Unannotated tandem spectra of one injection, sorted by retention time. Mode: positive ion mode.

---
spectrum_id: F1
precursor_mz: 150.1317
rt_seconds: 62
productMz: [92.911, 105.069, 106.066, 107.073, 117.074, 118.077, 120.080, 121.083, 134.097, 134.942, 135.105, 136.110, 136.876, 148.119]
i: [6, 8, 6, 9, 5, 9, 17, 7, 62, 9, 100, 9, 3, 6]

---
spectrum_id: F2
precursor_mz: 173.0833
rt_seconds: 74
productMz: [90.904, 97.955, 99.995, 106.962, 107.958, 115.969, 116.933, 117.932, 124.974, 126.973, 131.062, 133.921, 133.978, 134.941, 134.978, 135.006, 135.110, 135.946, 136.933, 136.948, 137.025, 138.953, 139.113, 141.026, 142.984, 145.077, 146.996, 148.972, 149.940, 152.953, 153.956, 156.964, 170.964]
i: [19, 22, 8, 23, 18, 48, 21, 14, 44, 18, 17, 8, 17, 17, 18, 17, 6, 8, 14, 24, 13, 79, 10, 19, 39, 21, 17, 13, 13, 36, 18, 100, 17]

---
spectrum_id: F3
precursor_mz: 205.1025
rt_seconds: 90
productMz: [91.053, 100.954, 103.051, 115.056, 117.058, 118.065, 118.942, 119.073, 120.932, 127.056, 130.065, 132.080, 134.944, 140.957, 142.065, 143.073, 143.111, 144.045, 144.082, 145.084, 146.060, 159.091, 167.914, 170.059, 171.106, 173.924, 174.978, 182.981, 194.920, 196.943, 200.948]
i: [18, 14, 15, 62, 37, 100, 7, 14, 5, 11, 26, 10, 28, 10, 23, 65, 17, 14, 52, 16, 63, 13, 12, 11, 17, 13, 17, 16, 13, 12, 15]

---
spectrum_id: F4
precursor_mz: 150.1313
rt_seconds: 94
productMz: [94.073, 107.067, 116.932, 117.100, 119.072, 120.080, 121.987, 122.097, 125.025, 134.097, 134.940, 135.104, 136.102, 144.170, 146.107, 148.111]
i: [11, 10, 7, 10, 18, 8, 5, 7, 9, 36, 9, 100, 12, 4, 4, 6]

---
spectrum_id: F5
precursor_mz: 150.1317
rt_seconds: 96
productMz: [85.930, 110.961, 117.072, 120.081, 120.967, 121.080, 122.017, 122.090, 129.994, 130.062, 134.097, 134.944, 135.011, 135.104, 135.131, 135.943, 136.109, 148.108, 150.131]
i: [10, 7, 7, 22, 3, 8, 7, 7, 6, 9, 82, 12, 7, 100, 10, 10, 11, 5, 7]

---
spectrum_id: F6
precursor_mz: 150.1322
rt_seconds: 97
productMz: [106.064, 106.958, 107.068, 116.925, 120.079, 122.017, 122.092, 134.096, 134.941, 135.105, 135.154, 135.937, 136.107, 137.111, 142.997, 150.130]
i: [8, 4, 9, 6, 15, 5, 7, 43, 5, 100, 5, 3, 16, 7, 7, 39]

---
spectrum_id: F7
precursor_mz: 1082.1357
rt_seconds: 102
productMz: [115.054, 144.082, 145.029, 146.184, 157.929, 158.087, 161.107, 161.137, 162.032, 162.110, 162.844, 828.805, 853.531, 921.986, 922.035, 959.944]
i: [19, 100, 13, 8, 6, 15, 89, 7, 16, 24, 8, 13, 13, 13, 12, 10]

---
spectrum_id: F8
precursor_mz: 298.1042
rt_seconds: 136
productMz: [108.997, 119.031, 134.941, 136.062, 137.072, 142.044, 142.063, 155.975, 174.954, 184.902, 195.123, 198.902, 203.918, 204.977, 206.928, 209.072, 212.921, 214.878, 218.902, 223.761, 230.902, 231.068, 233.942, 251.030, 252.780, 254.876, 254.911, 257.063, 257.891, 258.725, 259.962, 260.894, 261.894, 261.923, 265.012, 280.910]
i: [13, 15, 9, 100, 10, 17, 7, 13, 11, 9, 10, 5, 17, 16, 14, 11, 13, 11, 14, 13, 12, 17, 17, 5, 6, 13, 9, 9, 17, 6, 15, 13, 13, 19, 17, 10]

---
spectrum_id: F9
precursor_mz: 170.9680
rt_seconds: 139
productMz: [88.952, 97.956, 103.954, 110.973, 113.947, 116.931, 120.945, 124.974, 134.944, 136.938, 140.945, 142.983, 150.013, 152.951, 154.957, 155.056]
i: [19, 19, 18, 17, 17, 100, 20, 35, 42, 29, 15, 16, 15, 28, 20, 19]

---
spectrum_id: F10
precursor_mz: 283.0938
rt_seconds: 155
productMz: [95.052, 119.040, 120.040, 130.119, 135.115, 136.021, 136.063, 136.086, 137.055, 149.042, 149.127, 158.929, 175.967, 183.916, 187.101, 194.937, 200.889, 202.951, 208.942, 211.904, 217.073, 219.117, 227.884, 230.932, 238.878, 238.918, 245.899, 247.894, 247.981, 255.894, 260.917, 263.907, 263.931, 265.022, 267.910, 280.931]
i: [10, 9, 9, 9, 7, 11, 100, 13, 6, 7, 10, 6, 6, 7, 9, 9, 5, 8, 6, 10, 8, 8, 7, 7, 11, 11, 13, 6, 6, 5, 11, 6, 10, 8, 11, 9]

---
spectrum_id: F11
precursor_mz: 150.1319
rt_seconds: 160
productMz: [77.041, 104.047, 106.066, 107.074, 109.063, 116.932, 119.068, 120.079, 121.080, 122.097, 134.098, 134.941, 135.104, 136.109, 137.051, 137.107, 138.090]
i: [11, 5, 6, 20, 7, 8, 7, 25, 11, 7, 72, 10, 100, 17, 5, 8, 7]

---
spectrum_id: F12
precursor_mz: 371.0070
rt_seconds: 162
productMz: [129.103, 136.058, 144.066, 153.041, 185.135, 187.147, 195.120, 200.148, 210.071, 216.196, 216.975, 221.865, 226.101, 226.157, 230.950, 240.193, 252.107, 257.194, 258.146, 258.175, 287.085, 311.669, 316.887, 330.909, 336.872, 355.181, 355.241, 359.168, 369.266]
i: [100, 18, 18, 20, 21, 16, 16, 20, 22, 20, 20, 17, 18, 28, 17, 20, 20, 18, 25, 17, 18, 20, 17, 17, 17, 20, 18, 16, 16]

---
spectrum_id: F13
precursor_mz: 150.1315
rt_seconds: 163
productMz: [92.903, 93.070, 94.065, 107.068, 108.078, 110.040, 116.927, 120.079, 122.101, 134.097, 135.105, 136.109, 148.114, 150.129]
i: [6, 8, 6, 8, 7, 8, 6, 23, 9, 53, 100, 13, 6, 18]

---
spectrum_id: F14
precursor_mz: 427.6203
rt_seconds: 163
productMz: [95.023, 112.052, 113.044, 116.030, 129.102, 136.062, 137.062, 147.078, 192.014, 192.076, 211.149, 216.061, 216.088, 226.146, 244.132, 254.181, 270.198, 272.145, 277.178, 278.162, 298.125, 313.198, 321.049, 332.075, 339.200, 341.174, 351.828, 370.334, 370.879, 374.031, 381.159, 387.847, 394.084, 400.036, 406.900, 412.091]
i: [9, 84, 10, 9, 11, 100, 19, 10, 10, 21, 10, 9, 39, 9, 10, 9, 9, 11, 11, 11, 12, 11, 9, 18, 11, 10, 9, 14, 9, 12, 12, 10, 10, 9, 9, 10]

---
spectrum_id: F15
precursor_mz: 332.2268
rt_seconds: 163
productMz: [99.095, 107.052, 110.076, 112.053, 115.088, 129.104, 136.060, 136.076, 143.085, 143.114, 149.113, 152.063, 185.164, 188.070, 196.114, 199.184, 208.120, 211.160, 213.160, 226.154, 232.966, 233.109, 234.100, 239.145, 240.133, 249.020, 252.116, 254.124, 273.068, 275.127, 284.901, 285.200, 286.202, 291.071, 316.179, 326.144]
i: [26, 21, 22, 46, 21, 100, 29, 42, 25, 28, 21, 21, 32, 24, 20, 19, 24, 36, 24, 41, 19, 23, 22, 23, 30, 19, 22, 19, 24, 20, 22, 20, 21, 20, 21, 22]

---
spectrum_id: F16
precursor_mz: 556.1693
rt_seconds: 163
productMz: [115.086, 119.035, 120.984, 129.102, 136.035, 136.063, 149.025, 152.055, 161.076, 207.078, 235.101, 245.172, 287.966, 299.174, 311.164, 323.074, 328.170, 332.072, 353.926, 356.217, 356.254, 408.383, 425.863, 428.961, 429.832, 458.154, 471.974, 479.348, 485.757, 499.796, 507.868, 509.277, 510.954, 526.829, 553.225, 554.307]
i: [10, 8, 5, 8, 6, 100, 7, 10, 6, 24, 9, 6, 7, 11, 7, 6, 5, 8, 5, 7, 8, 7, 10, 11, 7, 8, 8, 5, 7, 6, 6, 7, 8, 6, 5, 9]

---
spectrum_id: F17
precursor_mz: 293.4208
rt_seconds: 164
productMz: [98.972, 99.093, 112.047, 119.035, 126.067, 129.106, 136.062, 137.062, 139.102, 152.947, 170.887, 170.963, 176.900, 177.058, 179.925, 198.933, 208.140, 211.056, 215.941, 216.893, 218.149, 228.113, 234.948, 246.126, 251.927, 254.244, 264.947, 265.981, 269.119, 270.902, 270.925, 271.193, 273.887, 276.906, 278.936, 286.883]
i: [7, 9, 7, 7, 9, 11, 100, 8, 8, 8, 10, 9, 7, 10, 8, 9, 11, 7, 9, 9, 7, 7, 7, 9, 8, 10, 13, 7, 7, 7, 7, 7, 7, 7, 9, 7]

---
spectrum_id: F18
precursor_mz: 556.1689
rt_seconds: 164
productMz: [119.034, 123.935, 131.085, 134.041, 136.063, 137.060, 140.066, 141.101, 152.050, 194.115, 201.084, 207.076, 207.117, 208.146, 221.928, 227.155, 238.115, 300.131, 324.181, 327.094, 336.898, 338.899, 342.315, 356.137, 357.224, 358.708, 363.044, 378.904, 429.287, 430.087, 452.837, 453.154, 466.799, 492.800, 497.276, 535.180]
i: [21, 16, 15, 14, 100, 16, 22, 14, 21, 23, 19, 18, 17, 21, 19, 20, 19, 19, 13, 19, 22, 15, 16, 16, 13, 18, 13, 20, 14, 14, 21, 15, 15, 18, 18, 16]

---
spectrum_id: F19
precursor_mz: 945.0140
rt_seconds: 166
productMz: [135.149, 157.105, 432.219, 757.754, 771.367, 789.883, 810.453, 883.197, 931.437]
i: [38, 74, 78, 35, 100, 51, 52, 68, 46]

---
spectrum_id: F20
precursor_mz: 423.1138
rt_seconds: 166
productMz: [112.050, 112.140, 116.070, 120.079, 129.101, 136.061, 137.066, 151.031, 169.100, 173.093, 183.121, 183.148, 205.114, 210.094, 216.087, 227.176, 231.090, 257.118, 262.087, 285.173, 300.210, 301.875, 308.169, 316.352, 325.917, 329.877, 336.861, 342.208, 384.179, 387.741, 393.914, 393.953, 397.124, 398.740, 403.171, 408.165]
i: [100, 16, 22, 15, 44, 55, 28, 18, 18, 17, 20, 17, 25, 16, 58, 19, 16, 18, 16, 20, 19, 19, 17, 17, 18, 17, 18, 20, 24, 19, 18, 18, 19, 21, 18, 22]

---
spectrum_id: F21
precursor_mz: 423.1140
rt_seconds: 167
productMz: [99.079, 112.051, 120.082, 121.087, 130.044, 133.061, 136.060, 137.062, 187.107, 216.087, 217.089, 235.097, 242.069, 256.072, 259.882, 262.136, 286.920, 288.922, 289.880, 298.080, 307.698, 312.883, 322.881, 336.938, 337.190, 339.992, 349.224, 358.150, 358.858, 384.866, 396.244, 402.740, 414.243]
i: [17, 100, 28, 15, 19, 16, 46, 17, 19, 18, 24, 16, 20, 17, 19, 21, 15, 16, 18, 19, 15, 20, 21, 17, 28, 19, 15, 15, 20, 16, 17, 15, 18]

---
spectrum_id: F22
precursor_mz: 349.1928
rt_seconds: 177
productMz: [101.955, 102.051, 104.049, 110.059, 110.074, 120.084, 121.076, 129.104, 132.084, 134.080, 139.008, 140.089, 146.970, 155.012, 157.083, 158.994, 168.105, 184.070, 185.165, 192.030, 224.077, 233.903, 237.134, 241.905, 242.946, 243.107, 252.923, 253.094, 253.991, 256.860, 257.118, 270.097, 280.888, 297.898, 330.185, 333.172]
i: [80, 57, 100, 64, 74, 95, 62, 74, 72, 75, 61, 60, 86, 69, 77, 71, 74, 64, 72, 80, 90, 66, 61, 86, 70, 68, 64, 68, 68, 68, 80, 89, 85, 84, 59, 60]

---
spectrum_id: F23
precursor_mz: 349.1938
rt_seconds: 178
productMz: [95.066, 101.950, 110.069, 112.077, 120.083, 126.053, 128.120, 129.101, 138.045, 144.108, 144.912, 149.023, 151.002, 156.097, 159.085, 164.926, 167.013, 176.114, 185.049, 185.084, 190.074, 207.114, 208.109, 210.155, 221.092, 253.008, 261.895, 265.125, 269.917, 276.181, 276.929, 281.154, 296.717, 328.881, 341.145, 345.186]
i: [43, 50, 47, 46, 51, 46, 57, 100, 44, 43, 40, 52, 44, 52, 41, 50, 56, 47, 56, 43, 53, 46, 45, 45, 44, 50, 41, 56, 62, 57, 54, 44, 46, 60, 41, 54]

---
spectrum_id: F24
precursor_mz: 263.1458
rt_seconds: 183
productMz: [101.062, 102.045, 103.056, 104.061, 111.095, 116.071, 119.072, 120.051, 120.081, 121.090, 132.053, 133.075, 134.027, 141.064, 162.012, 164.959, 168.010, 168.939, 171.046, 174.991, 176.895, 176.921, 180.901, 182.994, 185.903, 188.913, 198.900, 208.940, 214.193, 219.931, 221.045, 222.937, 225.928, 233.130, 252.955, 252.980]
i: [14, 11, 48, 20, 15, 65, 12, 10, 100, 16, 10, 14, 15, 9, 17, 13, 17, 12, 12, 12, 13, 12, 10, 9, 15, 9, 15, 13, 14, 12, 10, 15, 11, 9, 13, 13]

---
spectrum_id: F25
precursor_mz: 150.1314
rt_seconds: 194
productMz: [94.065, 103.052, 104.008, 106.067, 107.085, 115.052, 118.066, 119.074, 120.083, 121.083, 121.835, 122.096, 134.097, 135.105, 135.949, 136.083, 136.107, 140.957, 148.110, 150.129]
i: [10, 4, 8, 7, 7, 7, 6, 5, 16, 6, 5, 6, 72, 100, 4, 3, 14, 6, 8, 12]

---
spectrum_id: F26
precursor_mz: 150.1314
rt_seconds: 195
productMz: [93.030, 106.064, 107.075, 114.950, 115.061, 116.935, 119.074, 120.080, 120.132, 121.091, 122.074, 134.097, 134.978, 135.105, 136.109, 136.855]
i: [5, 14, 14, 4, 3, 5, 5, 15, 2, 5, 3, 54, 3, 100, 18, 3]

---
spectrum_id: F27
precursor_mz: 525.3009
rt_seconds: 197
productMz: [104.057, 129.065, 129.105, 167.077, 214.150, 217.133, 219.073, 223.151, 229.136, 234.152, 235.980, 244.163, 250.127, 251.122, 262.120, 268.167, 281.064, 284.156, 292.897, 302.965, 329.170, 337.914, 354.349, 358.200, 367.906, 373.205, 396.312, 399.249, 401.168, 420.156, 441.680, 448.654, 460.526, 478.190, 516.747, 523.277]
i: [77, 76, 82, 68, 72, 66, 80, 61, 82, 81, 75, 68, 70, 72, 66, 66, 70, 96, 61, 70, 75, 68, 65, 62, 89, 100, 71, 72, 62, 75, 81, 76, 75, 86, 94, 91]

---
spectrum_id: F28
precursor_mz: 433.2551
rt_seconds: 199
productMz: [95.052, 97.079, 102.055, 105.067, 112.086, 120.081, 122.086, 126.055, 129.103, 130.107, 131.049, 136.074, 155.037, 157.143, 169.135, 170.138, 175.070, 189.122, 197.127, 198.132, 201.025, 215.141, 217.133, 218.139, 244.114, 244.154, 245.129, 249.111, 286.177, 305.670, 328.394, 331.398, 332.094, 344.092, 352.931, 403.683]
i: [7, 7, 8, 7, 7, 53, 7, 8, 8, 12, 8, 7, 7, 8, 100, 14, 9, 18, 35, 14, 8, 7, 36, 21, 7, 7, 21, 7, 22, 8, 9, 12, 7, 9, 8, 7]

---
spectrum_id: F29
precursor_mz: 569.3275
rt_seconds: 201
productMz: [110.069, 120.080, 133.057, 155.004, 201.120, 214.167, 226.951, 229.127, 246.139, 255.095, 258.137, 259.100, 274.922, 293.081, 301.128, 328.672, 333.150, 345.123, 356.206, 357.209, 358.165, 361.960, 362.104, 368.708, 386.981, 397.870, 416.811, 424.193, 425.826, 434.498, 445.158, 453.167, 455.229, 459.301, 492.906, 507.509]
i: [61, 71, 67, 73, 63, 74, 60, 62, 71, 60, 67, 56, 68, 74, 100, 65, 70, 71, 75, 63, 61, 96, 69, 95, 58, 87, 86, 61, 81, 75, 73, 63, 60, 68, 67, 68]

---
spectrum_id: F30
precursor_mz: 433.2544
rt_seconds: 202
productMz: [98.056, 120.082, 126.049, 136.074, 154.084, 165.970, 169.134, 189.130, 197.130, 201.119, 213.105, 217.138, 224.118, 226.017, 231.107, 245.128, 246.070, 253.097, 258.908, 265.073, 277.101, 278.086, 279.182, 280.091, 286.000, 286.174, 304.880, 323.708, 325.982, 327.727, 332.859, 365.193, 388.109, 394.839, 397.834, 411.142]
i: [22, 44, 17, 18, 21, 15, 100, 20, 33, 19, 16, 46, 18, 18, 20, 24, 21, 21, 19, 20, 17, 15, 17, 25, 16, 32, 19, 16, 21, 16, 21, 21, 16, 22, 16, 15]

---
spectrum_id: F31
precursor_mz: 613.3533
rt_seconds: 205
productMz: [101.072, 110.067, 132.078, 167.103, 183.110, 212.101, 215.132, 219.106, 226.161, 243.166, 259.117, 277.102, 281.158, 288.071, 289.160, 295.119, 301.378, 307.077, 336.121, 355.140, 355.185, 359.127, 387.149, 391.978, 398.168, 399.663, 405.846, 413.272, 434.126, 494.795, 497.286, 518.708, 520.209, 554.242, 555.203, 605.248]
i: [81, 60, 88, 82, 68, 62, 64, 86, 74, 100, 63, 62, 64, 76, 71, 68, 60, 72, 63, 88, 73, 64, 68, 83, 95, 88, 64, 63, 62, 71, 72, 69, 69, 86, 82, 68]

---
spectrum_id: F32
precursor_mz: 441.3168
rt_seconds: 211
productMz: [95.087, 98.973, 116.071, 120.080, 173.130, 185.166, 186.166, 195.090, 202.141, 213.161, 216.117, 219.132, 224.121, 227.093, 229.154, 231.108, 247.117, 251.122, 257.006, 258.022, 269.139, 276.866, 290.087, 293.139, 297.139, 298.943, 301.070, 303.929, 309.124, 320.387, 333.855, 368.456, 372.079, 392.865, 425.186, 427.739]
i: [21, 19, 58, 16, 16, 100, 23, 15, 14, 56, 14, 18, 15, 15, 36, 16, 15, 16, 16, 14, 15, 21, 16, 15, 15, 15, 18, 18, 15, 16, 18, 18, 20, 16, 14, 16]

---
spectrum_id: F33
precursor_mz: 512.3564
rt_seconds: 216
productMz: [102.053, 116.071, 120.081, 137.097, 143.117, 161.089, 171.113, 180.935, 183.113, 185.127, 185.165, 199.180, 213.163, 227.180, 228.138, 229.156, 230.155, 239.172, 260.920, 269.119, 270.136, 284.197, 285.200, 286.209, 291.343, 352.280, 354.224, 397.275, 411.994, 426.102, 431.302, 444.184, 447.230, 454.219, 459.169, 487.135]
i: [11, 33, 11, 11, 43, 12, 100, 11, 11, 19, 12, 14, 20, 24, 13, 46, 15, 18, 13, 11, 16, 88, 27, 14, 12, 13, 18, 17, 13, 13, 11, 12, 12, 12, 11, 12]

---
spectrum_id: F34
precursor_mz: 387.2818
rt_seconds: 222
productMz: [97.093, 109.065, 110.074, 127.029, 137.107, 138.087, 145.053, 159.087, 169.084, 178.119, 189.129, 194.146, 197.074, 199.130, 205.132, 206.136, 207.154, 215.142, 222.934, 234.896, 241.110, 258.111, 265.184, 268.138, 271.931, 272.883, 276.956, 278.936, 313.919, 330.880, 330.923, 332.867, 344.214, 356.130, 357.228, 368.888]
i: [14, 18, 15, 12, 14, 13, 17, 12, 15, 17, 13, 17, 16, 12, 100, 13, 12, 17, 12, 13, 12, 22, 17, 12, 12, 19, 17, 13, 14, 15, 15, 14, 14, 13, 14, 12]

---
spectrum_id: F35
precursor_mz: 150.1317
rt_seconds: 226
productMz: [92.899, 93.070, 97.963, 104.006, 107.074, 116.934, 117.052, 117.069, 120.082, 121.087, 122.101, 122.117, 132.085, 132.965, 133.079, 134.097, 135.105, 136.108, 137.111, 143.018, 144.158, 148.116, 150.129]
i: [3, 5, 4, 5, 4, 5, 5, 5, 21, 3, 5, 5, 3, 5, 5, 48, 100, 13, 4, 2, 3, 5, 13]

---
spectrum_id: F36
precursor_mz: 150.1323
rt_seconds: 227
productMz: [56.983, 93.072, 94.063, 95.078, 103.055, 104.048, 105.060, 106.066, 107.069, 116.064, 116.932, 117.066, 118.065, 119.070, 120.082, 120.954, 121.081, 131.051, 132.078, 134.098, 135.104, 136.108, 136.953, 137.104, 138.092, 148.116, 150.129]
i: [7, 6, 4, 14, 6, 6, 5, 4, 6, 5, 4, 5, 6, 5, 41, 6, 6, 5, 5, 69, 100, 19, 5, 7, 6, 7, 22]

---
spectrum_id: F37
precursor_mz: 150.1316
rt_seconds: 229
productMz: [93.061, 95.072, 105.034, 105.054, 106.066, 107.076, 117.070, 118.068, 119.074, 120.081, 121.090, 122.099, 129.086, 131.120, 133.004, 134.064, 134.097, 135.104, 136.108]
i: [3, 4, 5, 4, 4, 4, 4, 6, 4, 33, 6, 5, 2, 3, 4, 5, 56, 100, 12]

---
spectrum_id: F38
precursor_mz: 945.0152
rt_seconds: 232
productMz: [182.126, 204.086, 265.112, 341.142, 456.933, 487.157, 498.498, 507.263, 527.291, 531.008, 574.580, 591.142, 595.519, 655.259, 714.871, 746.756, 777.854, 808.953, 822.772, 844.583, 872.091, 941.908]
i: [62, 81, 91, 60, 50, 85, 78, 53, 66, 50, 78, 45, 83, 57, 100, 79, 55, 83, 47, 41, 52, 55]

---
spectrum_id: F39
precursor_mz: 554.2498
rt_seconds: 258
productMz: [95.014, 111.045, 117.959, 125.099, 137.059, 139.074, 173.025, 184.075, 184.138, 187.003, 195.104, 203.179, 231.178, 233.121, 249.191, 251.160, 267.041, 277.181, 278.180, 295.194, 321.189, 351.218, 352.222, 364.210, 367.147, 381.206, 391.450, 404.912, 417.958, 428.467, 442.475, 450.021, 455.280, 466.340, 467.751, 509.767]
i: [11, 14, 12, 12, 15, 10, 11, 20, 13, 12, 12, 14, 10, 10, 21, 11, 10, 100, 11, 16, 12, 47, 19, 41, 13, 20, 11, 12, 13, 12, 11, 11, 11, 12, 11, 13]

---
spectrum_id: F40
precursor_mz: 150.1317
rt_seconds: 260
productMz: [91.051, 91.926, 92.057, 94.071, 104.047, 105.069, 106.064, 107.076, 116.932, 119.057, 119.072, 119.089, 120.082, 121.079, 121.951, 122.094, 132.078, 132.104, 134.097, 134.939, 135.104, 136.109, 148.112, 150.130]
i: [4, 2, 4, 5, 3, 4, 8, 8, 3, 3, 3, 2, 22, 3, 3, 5, 3, 3, 41, 3, 100, 13, 4, 18]

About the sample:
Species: Acropora yongei
Mass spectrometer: maXis
This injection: extract: 70% methanol; method: C18 UPLC, positive ESI, maXis Q-TOF; material: coral tissue extract
Data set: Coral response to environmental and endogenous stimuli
